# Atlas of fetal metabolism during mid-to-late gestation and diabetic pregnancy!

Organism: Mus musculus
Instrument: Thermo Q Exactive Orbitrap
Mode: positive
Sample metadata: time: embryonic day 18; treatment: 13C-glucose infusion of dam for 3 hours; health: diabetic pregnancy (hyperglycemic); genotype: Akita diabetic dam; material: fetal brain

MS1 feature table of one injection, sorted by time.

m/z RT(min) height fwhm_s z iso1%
318.128 8.45 2.9e4 22 - -
342.069 8.45 2.8e4 22 - -
332.155 8.45 2.6e4 16 - -
178.035 8.45 1.9e4 22 - -
322.036 8.45 1.6e4 13 - -
819.122 8.50 1.8e5 16 1 34
639.070 8.50 1.7e5 16 - -
290.019 8.50 1.6e5 16 - -
615.152 8.50 1.3e5 19 1 31
315.105 8.50 1.1e5 16 - -
180.086 8.50 9.5e4 22 - -
195.016 8.50 7.2e4 16 - -
255.064 8.50 6.7e4 22 - -
614.107 8.50 6.2e4 19 - -
613.103 8.50 6.1e4 19 - -
628.124 8.50 5.4e4 16 1 52
138.055 8.50 3.6e4 13 - -
382.147 8.50 3.0e4 16 - -
631.133 8.50 2.9e4 13 - -
171.005 8.50 2.2e4 19 - -
405.008 8.50 1.8e4 16 - -
564.096 8.56 2.0e5 13 - -
184.090 8.56 8.2e4 35 - -
212.051 8.56 7.6e4 32 - -
375.043 8.56 6.8e4 16 - -
212.066 8.56 5.5e4 19 - -
639.122 8.56 4.6e4 19 - -
450.017 8.56 3.6e4 22 - -
422.034 8.56 3.5e4 19 - -
431.045 8.56 3.4e4 19 - -
413.027 8.56 3.3e4 13 - -
212.023 8.56 2.8e4 13 - -
257.041 8.56 2.6e4 13 - -
277.138 8.56 2.5e4 16 - -
168.065 8.56 1.5e4 16 - -
238.179 8.56 1.2e4 25 - -
149.083 8.61 1.5e5 31 - -
749.106 8.61 9.9e4 16 1 28
262.102 8.61 9.2e4 29 1 20
212.176 8.61 8.6e4 69 - -
175.082 8.61 8.4e4 19 - -
142.018 8.61 7.6e4 19 - -
146.027 8.61 7.4e4 22 - -
780.088 8.61 4.9e4 13 - -
491.031 8.61 4.8e4 22 - -
516.062 8.61 3.8e4 13 - -
148.033 8.61 3.2e4 19 - -
432.048 8.61 2.3e4 19 - -
197.038 8.61 2.1e4 13 - -
171.099 8.61 1.7e4 22 - -
282.221 8.61 1.3e4 25 - -
394.188 8.61 1.3e4 31 - -
241.048 8.66 1.5e5 19 - -
635.098 8.66 1.4e5 16 1 12
142.020 8.66 1.1e5 19 - -
710.072 8.66 8.6e4 25 1 27
776.117 8.66 6.4e4 13 - -
890.124 8.66 5.2e4 13 - -
142.002 8.66 3.3e4 31 - -
422.223 8.66 3.2e4 22 - -
382.133 8.66 2.5e4 22 - -
235.092 8.71 8.4e4 28 - -
143.023 8.71 7.6e4 22 - -
851.091 8.71 4.4e4 16 - -
212.119 8.71 3.0e4 28 - -
382.067 8.71 2.4e4 13 - -
335.102 8.71 1.7e4 22 - -
283.061 8.71 1.7e4 19 - -
141.091 8.71 1.5e4 34 - -
270.147 8.71 1.4e4 22 - -
734.566 8.71 1.4e4 35 - -
141.982 8.77 1.4e5 19 - -
142.043 8.77 1.2e5 13 - -
847.119 8.77 1.2e5 16 - -
142.006 8.77 1.1e5 25 - -
142.021 8.77 1.1e5 16 - -
494.131 8.77 6.9e4 25 - -
319.160 8.77 5.7e4 19 - -
142.038 8.77 5.5e4 22 - -
635.591 8.77 5.5e4 13 - -
142.015 8.77 5.1e4 19 - -
142.034 8.77 4.9e4 16 - -
776.609 8.77 4.7e4 13 - -
717.091 8.77 4.4e4 13 - -
246.048 8.77 2.8e4 22 - -
217.081 8.77 2.7e4 31 - -
205.022 8.77 2.6e4 19 - -
245.089 8.77 2.6e4 19 - -
431.089 8.77 2.3e4 28 - -
462.009 8.77 1.6e4 13 - -
446.045 8.82 1.5e5 19 - -
142.071 8.82 1.2e5 31 - -
587.066 8.82 9.3e4 16 - -
466.019 8.82 8.1e4 19 - -
343.011 8.82 7.2e4 28 - -
728.082 8.82 6.6e4 16 - -
646.582 8.82 5.8e4 13 - -
576.072 8.82 5.4e4 13 - -
349.053 8.82 5.3e4 22 - -
142.048 8.82 5.0e4 19 - -
146.165 8.82 4.9e4 19 - -
290.145 8.82 4.3e4 16 - -
607.038 8.82 3.8e4 16 - -
327.007 8.82 3.4e4 133 - -
204.134 8.82 3.2e4 19 - -
312.131 8.82 3.0e4 28 - -
367.163 8.82 3.0e4 19 - -
156.070 8.82 3.0e4 37 - -
449.109 8.82 2.9e4 37 - -
205.085 8.82 1.8e4 41 - -
490.072 8.82 1.7e4 12 - -
147.112 8.82 1.5e4 12 - -
284.041 8.82 1.3e4 13 - -
141.980 8.87 1.2e5 28 - -
233.149 8.87 9.9e4 18 - -
232.140 8.87 6.5e4 19 - -
304.160 8.87 4.6e4 31 - -
409.121 8.87 3.0e4 16 - -
730.044 8.87 2.5e4 13 - -
446.032 8.87 2.1e4 16 - -
136.096 8.87 1.8e4 21 - -
375.094 8.87 1.7e4 16 - -
185.990 8.87 1.7e4 19 - -
277.095 8.87 1.6e4 18 - -
250.050 8.93 1.2e5 25 - -
335.072 8.93 1.0e5 21 - -
247.139 8.93 1.0e5 15 - -
205.034 8.93 5.9e4 37 - -
262.139 8.93 5.7e4 18 - -
219.133 8.93 5.2e4 21 - -
663.058 8.93 5.0e4 12 - -
157.073 8.93 4.8e4 47 - -
382.199 8.93 4.8e4 59 - -
156.024 8.93 3.2e4 37 - -
364.092 8.93 3.0e4 15 - -
479.189 8.93 2.6e4 12 - -
156.071 8.93 2.2e4 31 - -
110.071 8.98 1.5e5 50 - -
519.177 8.98 1.1e5 50 1 20
233.112 8.98 9.4e4 15 - -
261.120 8.98 6.0e4 34 - -
122.081 8.98 3.1e4 277 - -
380.157 8.98 2.9e4 37 - -
476.091 8.98 2.8e4 12 - -
465.077 8.98 2.7e4 12 - -
156.098 8.98 2.5e4 40 - -
179.982 8.98 2.4e4 25 - -
305.108 8.98 2.1e4 25 - -
184.087 8.98 1.7e4 25 - -
338.075 9.03 1.8e5 18 - -
212.058 9.03 1.3e5 25 - -
220.003 9.03 1.2e5 40 - -
212.126 9.03 1.0e5 15 - -
188.175 9.03 9.2e4 160 - -
271.104 9.03 8.7e4 34 - -
221.076 9.03 7.9e4 31 - -
248.087 9.03 6.6e4 21 - -
203.128 9.03 5.2e4 25 - -
88.112 9.03 5.0e4 25 - -
203.083 9.03 4.9e4 15 - -
522.201 9.03 4.8e4 25 - -
543.073 9.03 4.3e4 18 - -
422.977 9.03 4.0e4 15 - -
729.103 9.03 3.9e4 12 - -
214.014 9.03 2.8e4 31 - -
471.093 9.03 2.6e4 12 - -
157.097 9.03 2.4e4 133 - -
190.118 9.03 2.4e4 12 - -
308.148 9.03 2.2e4 41 - -
442.034 9.03 1.9e4 21 - -
295.149 9.03 1.9e4 34 - -
646.193 9.03 1.9e4 12 - -
312.103 9.03 1.6e4 28 - -
150.076 9.03 1.4e4 159 - -
205.081 9.08 1.8e5 15 - -
588.085 9.08 1.8e5 15 1 18
324.058 9.08 1.8e5 21 - -
285.120 9.08 1.4e5 18 - -
402.055 9.08 1.4e5 15 1 43
389.130 9.08 1.2e5 21 - -
133.060 9.08 5.0e4 31 - -
405.064 9.08 4.8e4 18 - -
244.066 9.08 4.5e4 25 - -
299.969 9.08 4.0e4 18 - -
176.091 9.08 3.6e4 56 - -
406.068 9.08 2.6e4 12 - -
244.117 9.08 2.4e4 79 - -
179.048 9.08 2.4e4 34 - -
171.087 9.08 2.3e4 40 - -
304.078 9.08 2.3e4 25 - -
301.069 9.08 2.2e4 28 - -
329.155 9.08 2.0e4 12 - -
405.198 9.08 1.9e4 28 - -
93.065 9.08 1.9e4 25 - -
166.086 9.08 1.5e4 56 - -
171.120 9.08 1.5e4 25 - -
170.128 9.08 1.4e4 44 - -
618.072 9.13 1.5e5 41 - -
212.105 9.13 1.5e5 44 - -
134.044 9.13 1.4e5 25 - -
194.117 9.13 1.3e5 326 - -
213.094 9.13 1.2e5 167 - -
279.046 9.13 8.6e4 12 - -
151.070 9.13 8.5e4 31 - -
706.224 9.13 7.9e4 34 - -
203.062 9.13 7.4e4 18 - -
203.021 9.13 6.4e4 18 - -
705.938 9.13 5.6e4 28 - -
404.061 9.13 5.0e4 18 - -
618.448 9.13 5.0e4 44 - -
386.145 9.13 4.6e4 15 - -
391.100 9.13 4.6e4 18 - -
203.060 9.13 4.5e4 18 - -
562.153 9.13 4.4e4 18 - -
330.073 9.13 4.4e4 34 - -
245.032 9.13 4.3e4 25 - -
281.029 9.13 4.0e4 18 - -
333.085 9.13 3.8e4 31 - -
112.051 9.13 3.7e4 28 - -
212.111 9.13 3.6e4 98 - -
279.685 9.13 3.2e4 22 - -
408.074 9.13 3.2e4 18 - -
249.046 9.13 3.0e4 22 - -
203.065 9.13 2.6e4 15 - -
457.925 9.13 2.6e4 15 - -
469.048 9.13 2.6e4 22 - -
481.078 9.13 2.5e4 12 - -
497.056 9.13 2.5e4 15 - -
293.170 9.13 2.4e4 12 - -
618.573 9.13 2.3e4 34 - -
276.073 9.13 2.3e4 25 - -
260.043 9.13 2.3e4 28 - -
247.047 9.13 2.2e4 12 - -
216.062 9.13 2.2e4 12 - -
213.159 9.13 1.7e4 47 - -
76.040 9.13 1.7e4 34 - -
104.059 9.13 1.6e4 41 - -
182.081 9.13 1.5e4 21 - -
89.071 9.13 1.4e4 59 - -
238.091 9.13 1.4e4 12 - -
284.133 9.13 1.4e4 21 - -
150.058 9.13 1.3e4 28 - -
617.947 9.18 1.6e5 37 - -
284.021 9.18 5.3e4 22 - -
285.024 9.18 4.9e4 19 - -
244.029 9.18 4.9e4 25 - -
282.099 9.18 4.7e4 31 - -
279.066 9.18 4.6e4 28 - -
184.101 9.18 4.4e4 19 - -
434.072 9.18 4.1e4 16 - -
280.069 9.18 4.1e4 28 - -
160.096 9.18 3.9e4 398 - -
246.036 9.18 3.9e4 22 - -
706.510 9.18 3.3e4 47 - -
142.086 9.18 3.1e4 320 - -
433.068 9.18 3.0e4 13 - -
289.038 9.18 3.0e4 19 - -
247.039 9.18 2.9e4 19 - -
227.222 9.18 2.9e4 34 - -
285.092 9.18 2.9e4 31 - -
176.961 9.18 2.9e4 25 - -
215.102 9.18 2.8e4 88 - -
287.032 9.18 2.7e4 22 - -
282.076 9.18 2.7e4 25 - -
289.113 9.18 2.3e4 38 - -
436.078 9.18 2.1e4 13 - -
104.042 9.18 1.6e4 102 - -
310.112 9.23 1.4e5 16 - -
312.119 9.23 1.2e5 16 - -
283.018 9.23 1.1e5 22 - -
618.197 9.23 1.0e5 38 - -
311.115 9.23 1.0e5 16 - -
313.122 9.23 9.9e4 16 - -
316.132 9.23 9.8e4 16 - -
262.039 9.23 9.1e4 19 - -
274.039 9.23 9.1e4 19 - -
276.046 9.23 9.1e4 16 - -
264.046 9.23 8.8e4 19 - -
618.322 9.23 7.8e4 47 - -
263.043 9.23 7.6e4 19 - -
267.056 9.23 6.9e4 19 - -
212.108 9.23 6.4e4 108 - -
706.080 9.23 6.1e4 38 - -
109.076 9.23 6.1e4 28 - -
314.126 9.23 5.7e4 16 - -
277.049 9.23 5.7e4 19 - -
315.035 9.23 5.3e4 16 - -
228.122 9.23 5.3e4 89 - -
313.028 9.23 5.2e4 19 - -
314.032 9.23 5.1e4 16 - -
317.136 9.23 5.0e4 13 - -
315.129 9.23 4.8e4 16 - -
286.028 9.23 4.5e4 22 - -
281.073 9.23 4.4e4 25 - -
316.039 9.23 4.4e4 16 - -
308.074 9.23 4.4e4 19 - -
432.065 9.23 4.3e4 16 - -
311.082 9.23 4.1e4 16 - -
222.015 9.23 4.0e4 16 - -
317.042 9.23 3.9e4 16 - -
265.050 9.23 3.9e4 19 - -
318.139 9.23 3.9e4 16 - -
309.076 9.23 3.6e4 16 - -
398.992 9.23 3.2e4 25 - -
435.075 9.23 2.9e4 13 - -
239.021 9.23 2.9e4 16 - -
238.018 9.23 2.8e4 16 - -
266.053 9.23 2.6e4 16 - -
293.053 9.23 2.3e4 16 - -
332.052 9.23 2.2e4 25 - -
318.045 9.23 2.1e4 13 - -
213.047 9.23 2.1e4 13 - -
152.070 9.23 1.7e4 15 - -
292.069 9.23 1.5e4 13 - -
275.043 9.28 9.6e4 19 - -
273.036 9.28 9.5e4 19 - -
353.133 9.28 6.5e4 19 - -
706.367 9.28 5.2e4 31 - -
303.046 9.28 4.7e4 22 - -
278.053 9.28 4.3e4 16 - -
220.008 9.28 4.3e4 16 - -
617.696 9.28 4.2e4 44 - -
221.011 9.28 3.9e4 19 - -
219.005 9.28 3.5e4 19 - -
291.046 9.28 3.4e4 19 - -
223.018 9.28 3.3e4 19 - -
347.166 9.28 3.0e4 16 - -
312.086 9.28 2.7e4 13 - -
321.057 9.28 2.6e4 16 - -
237.015 9.28 2.6e4 19 - -
161.128 9.28 1.7e4 19 - -
301.015 9.28 1.6e4 19 - -
231.010 9.34 1.1e5 28 - -
346.123 9.34 2.8e4 29 - -
240.924 9.34 2.1e4 16 - -
246.984 9.34 2.0e4 16 - -
323.010 9.34 1.6e4 13 - -
292.132 9.39 1.0e5 16 - -
617.821 9.39 9.2e4 44 - -
198.027 9.39 8.9e4 16 - -
144.982 9.39 8.9e4 439 - -
293.135 9.39 7.0e4 16 - -
589.042 9.39 5.3e4 13 1 58
205.118 9.39 4.5e4 19 - -
212.068 9.39 3.9e4 47 - -
294.139 9.39 3.6e4 13 - -
319.160 9.39 3.0e4 13 - -
312.174 9.39 2.9e4 25 - -
305.053 9.39 1.8e4 13 - -
186.112 9.39 1.3e4 32 - -
309.164 9.44 1.3e5 63 - -
590.107 9.44 1.3e5 19 1 22
589.104 9.44 9.0e4 19 - -
337.170 9.44 8.5e4 19 - -
315.185 9.44 6.7e4 29 - -
427.094 9.44 6.6e4 19 - -
212.116 9.44 5.8e4 35 - -
310.168 9.44 5.0e4 25 - -
226.055 9.44 4.6e4 41 - -
311.171 9.44 4.0e4 22 - -
333.058 9.44 3.8e4 22 - -
366.095 9.44 3.7e4 16 - -
212.121 9.44 3.6e4 76 - -
338.174 9.44 3.2e4 19 - -
592.052 9.44 3.0e4 13 - -
339.177 9.44 2.7e4 16 - -
214.970 9.44 2.5e4 57 - -
706.653 9.44 2.2e4 31 - -
340.180 9.44 2.2e4 16 - -
314.180 9.44 1.4e4 13 - -
212.126 9.49 1.3e5 19 - -
212.081 9.49 8.1e4 127 - -
684.253 9.49 5.2e4 25 - -
649.020 9.49 5.1e4 25 - -
343.191 9.49 4.3e4 19 - -
184.100 9.49 2.7e4 19 - -
596.310 9.49 2.6e4 38 - -
596.435 9.49 2.4e4 35 - -
308.075 9.49 2.1e4 16 - -
95.061 9.49 1.2e4 22 - -
260.052 9.55 1.0e5 19 - -
621.944 9.55 5.3e4 32 - -
681.067 9.55 3.5e4 48 - -
993.503 9.55 3.2e4 48 - -
680.924 9.55 3.2e4 19 - -
380.190 9.55 2.9e4 317 - -
538.082 9.55 2.8e4 16 - -
725.923 9.55 2.5e4 22 - -
681.353 9.55 2.5e4 54 - -
212.144 9.55 1.8e4 19 - -
207.124 9.55 1.6e4 166 - -
128.070 9.55 1.4e4 92 - -
426.990 9.55 1.4e4 22 - -
290.268 9.55 1.1e4 16 - -
139.017 9.60 2.0e5 41 - -
546.997 9.60 1.6e5 22 1 31
709.646 9.60 1.5e5 32 1 36
364.064 9.60 1.4e5 19 - -
621.066 9.60 1.1e5 41 1 26
828.087 9.60 1.1e5 44 - -
